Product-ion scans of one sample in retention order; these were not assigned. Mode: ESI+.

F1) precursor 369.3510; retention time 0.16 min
peak_mz:
81.070,83.086,85.102,93.071,95.086,97.101,105.070,107.086,109.101,111.118,119.087,121.101,123.117,133.101,135.117,147.117,149.133,161.133,175.148,189.164,215.179,243.211
rel_int:
0.55,0.31,0.16,0.21,0.66,0.25,0.21,0.25,0.67,0.18,0.19,0.27,0.26,0.25,0.60,1.00,0.32,0.80,0.30,0.19,0.22,0.20

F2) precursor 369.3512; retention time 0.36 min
peak_mz:
81.070,83.086,85.101,93.071,95.086,97.101,105.070,107.086,109.101,119.086,121.101,123.117,133.101,135.117,147.117,148.120,149.133,161.133,175.148,203.180,215.183,259.241
rel_int:
0.51,0.26,0.17,0.21,0.64,0.26,0.22,0.24,0.68,0.16,0.26,0.28,0.24,0.60,1.00,0.17,0.27,0.79,0.33,0.16,0.20,0.16

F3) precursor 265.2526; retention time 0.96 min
peak_mz:
79.055,81.070,83.086,85.101,93.071,95.086,97.101,107.087,109.101,111.081,111.118,121.103,123.118,133.103,135.117,147.119,149.133,163.150,231.214,237.913,247.242,249.225
rel_int:
0.07,0.81,0.44,0.25,0.19,1.00,0.45,0.20,0.58,0.08,0.17,0.34,0.22,0.16,0.37,0.14,0.28,0.08,0.17,0.19,0.33,0.14

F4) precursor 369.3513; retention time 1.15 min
peak_mz:
81.071,83.086,93.071,95.086,97.101,107.087,109.101,119.087,121.103,123.117,133.103,135.117,147.117,149.133,161.133,162.137,175.148,189.167,203.183,215.183,243.215,257.229
rel_int:
0.53,0.33,0.21,0.57,0.30,0.22,0.67,0.17,0.29,0.33,0.31,0.64,1.00,0.31,0.85,0.15,0.39,0.24,0.18,0.24,0.24,0.17

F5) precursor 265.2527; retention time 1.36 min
peak_mz:
81.070,83.050,83.086,85.102,93.071,95.086,97.065,97.101,105.071,107.087,109.101,111.118,121.101,123.117,133.103,135.117,137.134,149.134,163.150,231.215,237.911,247.242
rel_int:
0.79,0.09,0.44,0.17,0.23,1.00,0.15,0.46,0.08,0.24,0.59,0.17,0.44,0.37,0.17,0.37,0.08,0.16,0.08,0.22,0.21,0.28

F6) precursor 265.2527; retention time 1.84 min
peak_mz:
79.055,81.070,83.086,85.102,93.071,95.086,97.101,107.086,109.101,111.118,119.087,121.101,123.118,135.117,149.134,151.150,163.151,231.214,237.910,247.245,248.244,265.256
rel_int:
0.15,0.86,0.44,0.25,0.27,1.00,0.39,0.34,0.79,0.10,0.11,0.51,0.27,0.39,0.11,0.10,0.18,0.19,0.17,0.28,0.10,0.54

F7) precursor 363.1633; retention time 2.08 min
peak_mz:
149.023,232.077,232.930,250.090,339.229,341.185,357.308,363.163
rel_int:
0.18,0.04,0.02,0.02,0.02,0.06,0.02,1.00

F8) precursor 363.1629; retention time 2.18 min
peak_mz:
80.991,126.895,127.061,149.023,232.078,232.931,322.822,341.185,348.362,363.163
rel_int:
0.01,0.01,0.01,0.20,0.03,0.02,0.01,0.03,0.01,1.00

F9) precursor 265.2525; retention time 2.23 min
peak_mz:
79.055,81.070,83.086,85.102,93.071,95.086,97.101,107.087,109.101,111.118,119.086,121.103,123.082,123.118,133.103,135.117,149.134,231.215,237.911,247.245,249.188,249.224
rel_int:
0.09,0.68,0.43,0.10,0.16,1.00,0.46,0.25,0.54,0.12,0.08,0.30,0.08,0.25,0.19,0.47,0.19,0.08,0.11,0.30,0.08,0.08

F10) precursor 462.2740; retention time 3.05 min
peak_mz:
77.006,89.060,92.099,95.016,121.025,121.033,123.118,142.120,145.068,147.047,165.047,165.058,189.095,191.073,192.078,255.886,409.232,441.155
rel_int:
0.04,0.06,0.03,0.51,0.03,0.12,0.04,0.03,0.26,1.00,0.03,0.20,0.05,0.24,0.03,0.03,0.06,0.05

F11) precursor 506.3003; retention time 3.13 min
peak_mz:
77.006,85.102,89.061,95.016,95.086,96.022,121.033,133.087,145.070,147.047,148.050,165.060,189.096,191.074,367.290,459.186
rel_int:
0.09,0.03,0.05,0.55,0.04,0.04,0.06,0.05,0.18,1.00,0.04,0.09,0.05,0.33,0.05,0.05

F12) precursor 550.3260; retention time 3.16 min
peak_mz:
77.006,87.045,89.060,91.926,95.016,96.017,97.014,113.028,117.092,121.032,133.087,145.068,146.071,147.047,148.050,165.058,189.097,191.073,220.778,235.104,277.156,497.283
rel_int:
0.12,0.02,0.05,0.02,0.76,0.03,0.02,0.02,0.02,0.13,0.02,0.27,0.02,1.00,0.08,0.18,0.10,0.27,0.02,0.10,0.01,0.03

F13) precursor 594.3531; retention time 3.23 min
peak_mz:
77.006,80.944,84.081,89.060,95.016,104.971,113.028,121.033,133.087,145.068,147.047,148.051,165.060,189.097,191.074,235.103,264.161,344.213,475.433,541.329
rel_int:
0.10,0.02,0.03,0.05,0.82,0.03,0.02,0.16,0.04,0.29,1.00,0.05,0.16,0.14,0.38,0.12,0.02,0.03,0.03,0.03

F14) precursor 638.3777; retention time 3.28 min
peak_mz:
77.006,84.082,89.061,95.016,96.016,97.101,117.046,119.016,121.033,123.118,145.068,147.047,148.050,165.060,166.161,189.096,191.076,235.103,277.152,564.955,581.390
rel_int:
0.10,0.14,0.04,0.57,0.03,0.03,0.02,0.03,0.04,0.02,0.24,1.00,0.05,0.13,0.04,0.13,0.24,0.11,0.03,0.03,0.04

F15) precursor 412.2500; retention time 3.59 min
peak_mz:
81.070,83.086,87.045,89.060,96.099,100.898,111.081,117.836,147.118,164.129,183.104,201.112,202.116,245.142,289.168,290.172,312.369,377.217,378.225
rel_int:
0.01,0.01,0.01,0.02,0.01,0.01,0.02,0.01,0.02,0.01,0.06,1.00,0.13,0.07,0.05,0.01,0.01,0.11,0.02

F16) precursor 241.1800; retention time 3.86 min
peak_mz:
81.070,83.086,93.070,95.086,97.065,97.101,105.070,107.085,109.101,119.087,121.103,123.081,123.117,135.118,137.132,161.132,171.117,179.143,189.127,207.138,225.149,241.178
rel_int:
0.10,0.06,0.03,0.11,0.04,0.03,0.03,0.04,0.04,0.04,0.05,0.04,0.07,0.04,0.03,0.20,0.04,0.15,0.08,0.07,0.04,1.00

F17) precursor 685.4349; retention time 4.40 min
peak_mz:
84.082,127.116,128.099,285.701,291.168,418.158,419.950,520.527,685.435
rel_int:
0.03,0.02,0.02,0.02,0.02,0.02,0.02,0.02,1.00

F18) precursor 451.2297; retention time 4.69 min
peak_mz:
76.926,81.071,88.082,88.088,95.086,97.102,146.853,155.071,175.018,225.152,292.991,331.134,366.172,395.179,402.902,418.882
rel_int:
0.45,0.55,0.44,0.49,0.68,0.84,0.57,0.69,0.73,0.75,0.58,1.00,0.71,0.62,0.53,0.56

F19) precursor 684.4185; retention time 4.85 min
peak_mz:
83.087,89.061,97.102,107.086,125.096,133.087,197.117,199.135,215.099,215.128,216.132,217.135,241.147,259.154,303.180,347.211,359.032,479.291,605.359,649.389,650.396
rel_int:
0.01,0.04,0.05,0.01,0.05,0.01,0.05,0.01,0.04,1.00,0.14,0.01,0.01,0.11,0.07,0.03,0.02,0.01,0.01,0.04,0.01

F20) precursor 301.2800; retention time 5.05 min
peak_mz:
81.071,85.102,95.086,97.102,102.055,109.101,113.060,123.118,183.175,240.199,240.209,240.232,241.236,266.251,285.247
rel_int:
0.02,0.01,0.03,0.01,0.02,0.03,0.02,0.01,0.02,0.03,0.05,1.00,0.20,0.01,0.01

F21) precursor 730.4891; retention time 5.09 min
peak_mz:
81.071,95.086,97.102,119.085,135.081,197.193,250.253,260.240,262.256,278.248,280.234,280.263,281.267,298.274,299.282,316.284,317.294,318.306,437.193,438.205,447.356,506.393
rel_int:
0.05,0.04,0.02,0.22,0.03,0.05,0.15,0.02,0.04,0.08,0.05,1.00,0.21,0.21,0.04,0.28,0.05,0.05,0.18,0.04,0.04,0.05

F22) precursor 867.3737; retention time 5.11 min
peak_mz:
437.194,438.197,453.167,454.111,454.171,455.168
rel_int:
0.22,0.06,1.00,0.01,0.29,0.07

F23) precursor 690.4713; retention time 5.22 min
peak_mz:
95.086,122.081,256.263,268.263,269.267,286.274,287.277,304.284,305.287,306.289,437.193
rel_int:
0.01,0.08,0.02,0.10,0.02,0.12,0.02,1.00,0.21,0.01,0.02

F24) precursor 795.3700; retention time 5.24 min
peak_mz:
109.090,119.087,254.263,383.246,409.175,410.186,437.194,438.203,439.214,483.550,711.438
rel_int:
0.03,0.04,0.04,0.04,1.00,0.19,0.25,0.17,0.03,0.04,0.04

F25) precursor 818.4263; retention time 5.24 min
peak_mz:
83.050,91.055,107.086,111.044,119.086,120.089,129.055,133.066,135.080,136.084,147.065,175.018,184.076,281.138,331.130,332.140,387.193,388.203,415.212,416.216,437.200,565.435
rel_int:
0.01,0.02,0.04,0.02,1.00,0.08,0.03,0.02,0.29,0.02,0.03,0.02,0.01,0.05,0.08,0.01,0.06,0.02,0.17,0.05,0.01,0.02

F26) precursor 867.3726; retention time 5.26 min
peak_mz:
437.194,438.197,453.167,454.111,454.171,455.168
rel_int:
0.24,0.07,1.00,0.01,0.28,0.06

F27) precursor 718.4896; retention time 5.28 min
peak_mz:
88.076,118.086,122.081,256.263,257.267,268.263,286.274,304.284,305.287,306.290
rel_int:
0.02,0.01,0.04,0.15,0.03,0.01,0.02,1.00,0.21,0.01

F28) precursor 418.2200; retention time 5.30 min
peak_mz:
91.054,92.058,107.086,108.089,119.086,120.089,121.092,122.095,133.065,134.068,135.080,136.084
rel_int:
0.03,0.01,0.02,0.01,1.00,0.70,0.19,0.01,0.01,0.01,0.03,0.03

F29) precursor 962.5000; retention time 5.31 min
peak_mz:
81.034,83.049,91.054,107.086,111.044,119.086,120.089,129.055,133.065,135.080,136.084,235.148,263.128,281.137,307.117,397.201,411.180,415.211,416.215,531.274,532.277,565.425
rel_int:
0.01,0.01,0.02,0.02,0.02,1.00,0.09,0.02,0.11,0.11,0.01,0.01,0.05,0.02,0.02,0.03,0.01,0.06,0.02,0.08,0.03,0.01

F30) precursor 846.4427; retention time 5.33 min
peak_mz:
83.049,85.029,91.054,107.086,111.044,119.086,120.089,129.055,133.065,135.080,136.084,147.065,281.138,282.141,415.212,416.215
rel_int:
0.01,0.01,0.02,0.05,0.02,1.00,0.09,0.03,0.02,0.30,0.03,0.03,0.05,0.01,0.16,0.05

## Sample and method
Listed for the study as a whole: Homo sapiens, Propionibacterium acnes
MS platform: Q Exactive
Preparation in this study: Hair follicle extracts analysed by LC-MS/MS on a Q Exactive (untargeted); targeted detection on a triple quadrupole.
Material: hair follicle extract
Project: hair follicles propimycin detection
Tags: skin, hair follicles, antibiotics, propimycin, cyclic peptide
